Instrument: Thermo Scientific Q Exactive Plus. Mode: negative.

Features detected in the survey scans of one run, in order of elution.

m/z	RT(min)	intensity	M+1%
119.0502	7.09	3.4e5	8
446.1128	7.09	2.1e5	20
341.0880	7.10	4.4e5	15
172.0981	7.11	1.1e5	10
311.1403	7.12	1.2e5	18
206.0824	7.14	5.5e5	11
379.1612	7.14	1.4e5	17
487.2413	7.14	1.1e5	21
695.3710	7.14	9.1e4	33
203.1292	7.16	1.0e5	11
455.2515	7.17	3.6e5	23
112.9856	7.19	8.1e5	-
346.1523	7.19	1.3e5	14
161.0246	7.19	8.9e4	12
185.0821	7.20	2.3e5	10
635.3497	7.22	7.3e5	31
454.2673	7.22	3.8e5	23
652.3399	7.22	3.4e5	28
146.9661	7.23	6.0e5	-
253.0720	7.23	4.9e5	13
649.3290	7.23	4.4e5	31
399.2039	7.23	1.3e5	19
666.3193	7.23	1.0e5	27
164.0355	7.24	2.8e5	9
218.0858	7.25	5.4e5	9
468.2465	7.25	2.2e5	25
308.1540	7.25	1.0e5	14
186.1138	7.26	1.8e5	9
351.1564	7.28	1.5e5	22
193.0508	7.28	5.6e5	10
392.1830	7.28	4.6e5	21
598.3574	7.30	2.0e5	29
488.2157	7.30	9.5e4	24
191.0352	7.30	8.7e4	12
223.0615	7.31	2.7e5	11
675.3362	7.31	1.3e5	41
427.2339	7.31	9.8e4	24
171.0665	7.32	2.0e5	8
329.1720	7.32	1.0e5	19
246.0752	7.32	2.3e5	25
